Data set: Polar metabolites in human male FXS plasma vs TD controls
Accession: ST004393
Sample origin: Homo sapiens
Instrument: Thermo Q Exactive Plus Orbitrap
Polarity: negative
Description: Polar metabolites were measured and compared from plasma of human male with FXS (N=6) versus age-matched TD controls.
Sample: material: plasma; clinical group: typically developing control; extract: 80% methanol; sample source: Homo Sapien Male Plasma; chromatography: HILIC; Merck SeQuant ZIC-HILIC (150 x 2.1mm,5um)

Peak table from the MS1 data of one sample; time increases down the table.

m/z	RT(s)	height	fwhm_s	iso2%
170.046	891	7.0e4	9	-
215.093	891	6.5e4	16	-
131.035	893	7.1e5	9	-
94.977	893	1.5e5	7	-
211.073	893	8.4e4	22	-
94.040	893	7.4e4	9	-
149.054	893	7.1e4	10	-
104.024	893	6.6e4	13	-
74.989	893	6.6e4	36	-
95.012	894	7.4e4	9	-
126.019	897	7.5e4	48	-
115.014	897	7.3e4	17	-
141.066	897	6.6e4	81	-
133.051	899	4.5e5	17	-
115.050	899	8.3e4	51	-
153.030	899	7.9e4	43	-
94.992	900	7.8e5	14	-
185.046	900	8.1e4	23	-
155.035	900	7.1e4	17	-
189.041	900	7.1e4	14	-
218.068	903	7.7e4	20	-
84.019	904	8.7e4	10	-
104.024	904	8.4e4	9	-
126.030	904	8.0e4	7	-
158.071	904	7.9e4	22	-
115.014	904	7.7e4	9	-
168.041	904	7.5e4	16	-
170.046	904	7.4e4	14	-
217.073	904	7.2e4	38	-
141.030	904	6.9e4	9	-
79.029	904	6.7e4	10	-
220.084	904	6.4e4	7	-
94.976	906	1.4e5	10	-
210.931	915	5.9e5	7	-
286.912	915	4.7e5	85	-
377.086	915	3.3e5	3	-
145.061	915	2.7e5	6	-
288.909	915	2.2e5	6	-
237.091	915	2.0e5	3	-
209.934	915	1.2e5	62	-
135.970	915	1.1e5	7	-
329.031	915	1.1e5	3	-
103.002	915	8.3e4	33	-
287.912	915	8.2e4	4	-
105.935	915	8.0e4	6	-
364.890	915	8.7e4	101	47
131.034	917	8.0e5	23	-
174.946	917	9.6e4	65	-
144.019	917	7.7e4	13	-
186.067	917	6.4e4	9	-
219.088	919	7.2e4	35	-
104.024	920	9.0e4	17	-
76.003	920	8.8e4	19	-
79.029	920	7.5e4	19	-
115.050	920	6.6e4	32	-
172.949	926	9.1e4	32	-
207.088	928	6.6e4	30	-
94.976	931	1.6e5	6	-
147.030	932	1.7e5	30	-
190.062	932	1.1e5	14	-
115.029	932	8.6e4	29	-
176.082	932	8.4e4	46	-
182.046	932	7.5e4	17	-
123.038	932	7.1e4	13	-
192.077	932	7.1e4	46	-
215.093	932	6.6e4	7	-
158.054	932	6.6e4	26	-
153.066	932	6.4e4	56	-
133.051	933	6.4e5	32	-
185.046	933	1.0e5	29	-
172.051	933	1.0e5	30	-
118.004	933	8.8e4	17	-
97.003	933	8.8e4	29	-
155.045	933	8.2e4	55	-
149.054	933	7.0e4	22	-
136.014	933	6.6e4	23	-
212.057	935	7.9e4	29	-
141.066	935	7.0e4	52	-
118.004	939	7.8e4	6	-
126.030	939	6.8e4	6	-
104.024	942	9.3e4	12	-
172.965	944	6.9e4	7	-
152.071	948	6.5e4	12	-
172.949	949	9.1e4	28	-
186.067	952	8.0e4	9	-
126.019	952	7.8e4	49	-
188.093	952	7.1e4	10	-
133.051	954	6.8e5	12	-
94.003	954	2.3e5	23	-
97.003	954	1.1e5	9	-
79.029	954	1.1e5	22	-
84.019	954	1.0e5	19	-
94.040	954	1.0e5	26	-
189.041	954	9.7e4	43	-
117.045	954	9.2e4	45	-
123.030	954	9.2e4	10	-
155.035	954	8.7e4	10	-
180.041	954	8.4e4	9	-
215.093	954	8.3e4	9	-
93.045	954	8.1e4	14	-
122.071	954	8.1e4	13	-
182.056	954	7.9e4	13	-
115.014	954	7.7e4	29	-
126.030	954	7.7e4	10	-
109.003	954	7.7e4	10	-
192.077	954	7.7e4	25	-
168.041	954	7.6e4	32	-
144.019	954	7.5e4	10	-
219.088	954	7.4e4	20	-
174.041	954	7.3e4	10	-
207.088	954	7.2e4	14	-
123.038	954	7.1e4	6	-
186.041	954	6.5e4	6	-
164.065	954	6.5e4	13	-
564.855	954	6.4e4	107	-
139.039	955	6.7e4	35	-
466.870	959	1.8e5	106	-
209.934	959	6.6e4	30	-
562.858	961	2.5e5	66	-
640.836	963	7.0e4	97	-
131.034	965	7.4e5	10	-
133.051	965	6.6e5	17	-
544.847	968	1.0e5	132	-
94.950	968	6.7e4	42	-
342.113	968	7.4e4	6	-
174.041	974	6.8e4	9	-
215.057	978	6.8e4	9	-
94.976	986	1.5e5	14	-
109.003	986	6.9e4	13	-
